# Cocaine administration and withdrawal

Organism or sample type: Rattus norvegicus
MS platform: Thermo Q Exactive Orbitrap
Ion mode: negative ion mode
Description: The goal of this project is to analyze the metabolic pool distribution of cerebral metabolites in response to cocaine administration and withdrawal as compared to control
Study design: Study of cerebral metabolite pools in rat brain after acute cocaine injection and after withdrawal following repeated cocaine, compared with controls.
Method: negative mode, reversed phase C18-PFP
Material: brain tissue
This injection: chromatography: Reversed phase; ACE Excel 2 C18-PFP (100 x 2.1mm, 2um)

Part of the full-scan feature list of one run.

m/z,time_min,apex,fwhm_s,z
444.4,1.96,7.8e3,2,-
846.3,1.96,6.9e3,2,-
402.1,1.96,6.6e3,3,-
574.9,1.97,1.8e4,2,-
627.8,1.97,1.6e4,1,-
555.2,1.97,1.6e4,2,-
511.2,1.97,7.6e3,3,1
531.2,1.97,7.4e3,2,-
484.0,1.97,6.9e3,2,-
278.2,1.97,6.7e3,2,-
557.2,1.97,6.6e3,3,-
361.1,1.97,4.2e4,2,1
533.0,1.97,3.9e4,1,1
541.2,1.97,1.5e4,2,-
627.2,1.97,1.4e4,3,-
300.2,1.97,1.4e4,2,-
319.1,1.97,1.1e4,4,-
306.0,1.97,8.7e3,2,-
488.3,1.97,8.7e3,3,-
350.1,1.97,8.5e3,3,-
790.4,1.97,8.2e3,2,1
662.4,1.97,6.3e3,6,-
129.0,1.98,7.7e3,2,-
639.2,1.98,6.2e3,3,-
194.0,1.99,4.5e4,2,1
875.0,1.99,9.6e3,3,-
680.3,2.00,4.7e4,3,1
477.3,2.00,1.8e4,2,-
592.2,2.00,1.6e4,3,1
896.2,2.00,6.1e3,5,1
475.1,2.01,2.1e4,3,1
961.9,2.01,1.1e4,3,-
637.2,2.01,7.3e3,2,1
590.3,2.01,6.6e3,4,-
939.1,2.01,6.4e3,2,-
215.1,2.02,1.8e4,2,1
762.3,2.02,6.9e3,3,1
416.1,2.03,3.2e4,2,1
331.1,2.04,4.9e4,2,1
311.0,2.04,7.9e3,2,-
408.9,2.04,6.9e3,2,-
810.2,2.04,6.0e3,3,1
754.1,2.04,2.9e4,2,1
692.0,2.04,1.9e4,3,1
406.3,2.04,9.8e3,2,1
849.9,2.04,7.5e3,1,1
622.3,2.04,6.5e3,4,1
337.1,2.05,5.0e4,4,1
411.2,2.05,2.8e4,2,1
930.1,2.05,1.9e4,1,1
856.1,2.05,6.5e3,3,-
540.2,2.06,2.1e4,2,1
182.1,2.06,1.9e4,2,-
138.1,2.06,8.2e3,2,-
564.0,2.06,7.8e3,4,-
616.1,2.06,6.9e3,3,-
680.2,2.07,3.8e4,2,1
502.1,2.07,2.0e4,2,1
261.1,2.07,1.7e4,2,1
315.1,2.07,1.5e4,2,-
129.0,2.07,8.9e3,2,-
549.2,2.07,2.0e4,2,-
395.2,2.07,1.6e4,2,-
486.3,2.07,6.6e3,2,-
309.1,2.08,4.5e4,2,1
434.2,2.08,9.8e3,2,-
220.2,2.08,8.6e3,2,-
295.1,2.08,8.4e3,2,-
221.1,2.08,8.3e3,2,-
546.9,2.08,6.1e3,2,-
653.0,2.09,1.5e4,2,1
314.2,2.09,9.4e3,2,-
236.1,2.10,1.3e4,2,-
537.2,2.10,1.1e4,2,-
864.0,2.10,1.0e4,2,1
399.2,2.10,9.2e3,2,-
675.3,2.10,7.9e3,2,-
677.3,2.10,6.8e3,2,-
725.9,2.10,6.8e3,2,-
164.1,2.10,6.5e3,3,-
212.0,2.10,3.3e4,2,1
260.1,2.10,2.5e4,2,-
181.1,2.10,1.5e4,2,-
689.9,2.10,1.3e4,2,-
539.1,2.10,9.2e3,2,-
348.1,2.10,7.3e3,4,-
546.1,2.11,6.1e3,2,-
719.9,2.12,2.2e4,2,1
576.2,2.12,2.0e4,2,-
551.2,2.12,1.8e4,2,-
617.1,2.12,1.1e4,2,-
288.2,2.12,6.9e3,3,-
201.2,2.12,6.6e3,3,-
719.2,2.12,6.5e3,2,-
682.9,2.13,5.1e4,2,1
743.9,2.13,3.7e4,1,1
598.1,2.13,3.2e4,2,1
637.2,2.13,1.5e4,3,-
387.1,2.13,1.4e4,3,-
481.3,2.13,1.2e4,2,-
615.1,2.13,1.0e4,2,-
737.3,2.13,9.5e3,3,1
943.8,2.13,3.6e4,2,1
795.9,2.13,2.5e4,2,-
751.9,2.13,2.3e4,3,1
153.1,2.13,1.6e4,2,1
378.2,2.13,1.4e4,3,-
810.6,2.13,1.3e4,2,-
921.4,2.13,1.1e4,2,-
342.3,2.13,1.0e4,2,-
372.2,2.13,9.5e3,5,-
709.7,2.13,9.0e3,2,-
961.0,2.13,7.1e3,2,-
898.6,2.13,6.8e3,8,-
663.2,2.13,6.6e3,5,-
727.0,2.14,4.5e4,2,1
797.2,2.14,2.8e4,3,1
392.1,2.14,2.3e4,2,1
524.1,2.14,1.8e4,2,-
454.1,2.14,1.8e4,2,-
795.2,2.14,1.8e4,2,-
751.6,2.14,1.7e4,5,1
640.2,2.14,1.4e4,4,1
315.3,2.14,1.4e4,2,-
772.5,2.14,1.3e4,2,1
241.2,2.14,1.2e4,3,-
394.1,2.14,1.1e4,3,-
587.3,2.14,1.1e4,4,-
812.0,2.14,8.4e3,2,1
692.0,2.14,8.1e3,3,-
300.1,2.14,7.6e3,2,-
596.3,2.14,6.8e3,3,-
920.0,2.14,6.3e3,3,-
648.4,2.15,4.8e4,1,-
608.3,2.15,4.3e4,2,-
395.2,2.15,4.2e4,2,1
253.1,2.15,2.5e4,3,-
439.3,2.15,2.5e4,2,1
603.8,2.15,2.1e4,3,1
275.2,2.15,1.9e4,2,-
650.4,2.15,1.4e4,2,-
335.2,2.15,1.3e4,3,-
455.2,2.15,1.2e4,2,1
297.1,2.15,1.1e4,2,-
592.0,2.15,1.1e4,1,-
631.2,2.15,9.2e3,2,-
231.2,2.15,8.5e3,2,-
625.0,2.15,7.8e3,7,-
959.4,2.15,7.8e3,2,-
616.1,2.15,7.6e3,5,-
161.1,2.15,7.4e3,3,-
693.2,2.15,6.9e3,5,-
785.6,2.15,6.7e3,6,-
306.1,2.15,6.6e3,2,-
270.2,2.15,6.5e3,4,-
411.3,2.15,4.9e4,2,-
643.4,2.15,3.9e4,2,1
731.3,2.15,2.7e4,2,1
206.2,2.15,2.2e4,2,-
474.2,2.15,1.8e4,2,-
410.2,2.15,1.6e4,3,-
854.4,2.15,1.5e4,2,1
718.5,2.15,1.1e4,2,-
874.3,2.15,1.1e4,3,-
642.3,2.15,9.9e3,3,-
609.6,2.15,9.6e3,3,-
327.1,2.15,9.4e3,3,-
593.1,2.15,9.0e3,3,1
870.2,2.15,8.9e3,2,-
254.2,2.15,8.8e3,3,-
646.3,2.15,8.8e3,4,-
853.2,2.15,8.6e3,2,-
463.2,2.15,8.5e3,3,-
788.1,2.15,7.7e3,1,-
879.6,2.15,7.4e3,5,-
935.0,2.15,7.4e3,2,-
804.0,2.15,6.6e3,2,-
831.3,2.15,6.5e3,2,1
602.5,2.15,6.5e3,2,-
245.2,2.15,6.4e3,3,-
917.1,2.15,6.4e3,4,-
868.2,2.15,6.3e3,5,-
851.3,2.15,6.0e3,2,-
309.2,2.15,6.0e3,3,-
638.3,2.16,3.9e4,3,1
473.2,2.16,3.1e4,2,-
434.3,2.16,2.5e4,2,1
548.2,2.16,1.8e4,3,-
568.1,2.16,1.7e4,4,-
314.1,2.16,1.5e4,2,-
849.4,2.16,1.2e4,2,-
495.2,2.16,1.1e4,3,-
696.8,2.16,1.1e4,2,1
680.2,2.16,1.1e4,3,-
591.2,2.16,9.4e3,2,-
583.1,2.16,8.8e3,3,-
848.4,2.16,8.3e3,2,-
682.3,2.16,8.1e3,2,-
438.2,2.16,7.8e3,2,-
312.2,2.16,7.8e3,3,-
